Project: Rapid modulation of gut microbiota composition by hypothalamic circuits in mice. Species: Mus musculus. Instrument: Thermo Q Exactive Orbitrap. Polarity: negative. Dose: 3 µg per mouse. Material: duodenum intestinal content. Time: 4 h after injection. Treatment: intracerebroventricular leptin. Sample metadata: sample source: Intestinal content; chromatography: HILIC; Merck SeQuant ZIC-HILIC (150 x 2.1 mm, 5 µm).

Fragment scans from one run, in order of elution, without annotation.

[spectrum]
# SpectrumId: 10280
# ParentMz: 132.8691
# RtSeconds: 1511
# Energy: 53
Product m/z	Rel. Int.
68.996	513
91.991	213
112.987	109
132.869	999

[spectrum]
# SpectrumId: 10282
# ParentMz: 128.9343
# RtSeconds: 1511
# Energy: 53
Product m/z	Rel. Int.
63.181	134
66.906	126
84.944	999
91.990	653
115.240	134

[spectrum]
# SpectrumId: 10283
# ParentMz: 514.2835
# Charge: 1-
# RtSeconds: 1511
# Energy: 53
Product m/z	Rel. Int.
58.029	154
61.988	143
79.958	999
91.992	344
119.895	162
150.137	170
200.014	169
302.954	164
484.471	203
514.284	703

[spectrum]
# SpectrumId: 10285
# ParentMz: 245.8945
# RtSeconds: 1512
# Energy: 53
Product m/z	Rel. Int.
61.988	999

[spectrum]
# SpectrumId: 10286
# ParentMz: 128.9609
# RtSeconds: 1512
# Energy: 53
Product m/z	Rel. Int.
54.903	117
65.212	128
69.555	120
84.944	999
85.383	143
90.219	124
91.992	212
108.220	135

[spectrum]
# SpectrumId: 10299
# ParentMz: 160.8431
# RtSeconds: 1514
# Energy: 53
Product m/z	Rel. Int.
51.068	22
108.842	32
140.862	31
160.843	999

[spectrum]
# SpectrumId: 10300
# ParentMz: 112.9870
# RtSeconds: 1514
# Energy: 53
Product m/z	Rel. Int.
68.996	999
112.987	36

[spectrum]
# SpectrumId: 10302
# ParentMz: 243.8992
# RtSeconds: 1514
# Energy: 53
Product m/z	Rel. Int.
61.988	999
80.082	24
89.927	39
103.922	28
197.908	26
243.900	32

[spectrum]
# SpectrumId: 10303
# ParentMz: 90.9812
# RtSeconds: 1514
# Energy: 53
Product m/z	Rel. Int.
53.588	872
53.887	755
54.922	794
57.203	959
63.357	862
80.229	840
86.379	999

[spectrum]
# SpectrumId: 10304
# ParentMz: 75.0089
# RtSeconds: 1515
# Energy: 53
Product m/z	Rel. Int.
51.699	106
53.064	127
75.009	999

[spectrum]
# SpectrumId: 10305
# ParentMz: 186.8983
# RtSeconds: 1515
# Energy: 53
Product m/z	Rel. Int.
60.058	35
61.988	999
122.896	451
180.997	43
186.899	83

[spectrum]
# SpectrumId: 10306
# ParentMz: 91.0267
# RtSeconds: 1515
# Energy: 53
Product m/z	Rel. Int.
53.261	788
53.266	999
64.801	823
85.770	962

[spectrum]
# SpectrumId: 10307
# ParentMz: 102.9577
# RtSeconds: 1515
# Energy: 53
Product m/z	Rel. Int.
61.988	727
64.539	507
86.723	443
91.988	821
91.993	999
96.848	536

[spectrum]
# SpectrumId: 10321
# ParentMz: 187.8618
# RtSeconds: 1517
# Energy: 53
Product m/z	Rel. Int.
61.988	999
141.869	624
159.880	430
187.862	64

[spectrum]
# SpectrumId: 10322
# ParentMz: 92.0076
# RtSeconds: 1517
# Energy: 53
Product m/z	Rel. Int.
55.628	851
56.412	883
56.564	999
66.688	933
72.508	809
72.763	828
73.545	745
75.456	749
77.065	831

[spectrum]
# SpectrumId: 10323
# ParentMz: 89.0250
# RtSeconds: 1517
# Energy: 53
Product m/z	Rel. Int.
63.772	23
75.158	24
81.263	24
82.108	25
89.025	999

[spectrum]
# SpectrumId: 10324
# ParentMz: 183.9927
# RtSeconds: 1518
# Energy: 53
Product m/z	Rel. Int.
57.976	141
68.996	999
69.999	500
106.935	59
112.987	168
113.990	259

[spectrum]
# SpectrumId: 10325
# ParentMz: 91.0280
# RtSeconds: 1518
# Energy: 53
Product m/z	Rel. Int.
55.575	890
61.012	923
69.808	871
72.936	999
86.733	988

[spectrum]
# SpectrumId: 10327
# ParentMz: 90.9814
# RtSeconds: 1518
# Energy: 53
Product m/z	Rel. Int.
54.203	999
64.860	821
74.351	977
81.027	971
88.748	994

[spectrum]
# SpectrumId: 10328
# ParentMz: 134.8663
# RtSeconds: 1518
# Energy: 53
Product m/z	Rel. Int.
65.015	493
65.026	84
66.010	147
74.036	84
85.899	83
89.025	102
92.026	999
134.867	899

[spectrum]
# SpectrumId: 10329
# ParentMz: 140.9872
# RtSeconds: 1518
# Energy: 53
Product m/z	Rel. Int.
50.134	420
50.641	382
54.146	541
58.168	490
60.739	471
66.092	460
67.450	447
78.577	504
91.990	999
99.801	526
112.187	530

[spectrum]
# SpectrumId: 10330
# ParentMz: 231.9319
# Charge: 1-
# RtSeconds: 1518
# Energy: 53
Product m/z	Rel. Int.
50.007	74
61.988	999
67.927	70
73.021	68
91.989	152
99.927	110

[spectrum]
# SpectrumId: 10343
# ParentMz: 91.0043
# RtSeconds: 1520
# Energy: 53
Product m/z	Rel. Int.
62.354	888
64.084	999

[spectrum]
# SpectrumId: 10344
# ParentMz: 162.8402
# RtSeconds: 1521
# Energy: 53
Product m/z	Rel. Int.
53.960	27
61.988	218
71.046	32
91.992	31
162.840	999

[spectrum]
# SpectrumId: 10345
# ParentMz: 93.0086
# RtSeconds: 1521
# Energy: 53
Product m/z	Rel. Int.
51.736	691
55.096	787
56.841	807
57.320	756
58.178	694
67.431	994
67.701	767
70.486	792
74.111	999
82.150	877
86.730	847
93.010	970

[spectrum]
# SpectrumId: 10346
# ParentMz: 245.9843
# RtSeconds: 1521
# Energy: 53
Product m/z	Rel. Int.
61.988	999

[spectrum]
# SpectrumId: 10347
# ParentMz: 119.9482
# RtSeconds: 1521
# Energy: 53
Product m/z	Rel. Int.
50.299	26
61.988	999
78.578	33
90.213	29
90.412	26
99.937	31

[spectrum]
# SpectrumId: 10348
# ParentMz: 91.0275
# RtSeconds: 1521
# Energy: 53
Product m/z	Rel. Int.
52.746	854
53.657	843
54.335	835
65.238	865
80.976	999

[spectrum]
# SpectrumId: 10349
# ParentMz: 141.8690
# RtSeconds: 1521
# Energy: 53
Product m/z	Rel. Int.
51.868	857
52.538	815
55.788	700
62.671	709
66.399	896
68.360	876
83.883	999
129.201	943
141.870	979

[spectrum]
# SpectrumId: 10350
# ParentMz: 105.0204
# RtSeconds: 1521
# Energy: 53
Product m/z	Rel. Int.
54.006	126
56.009	129
59.014	999
91.989	174
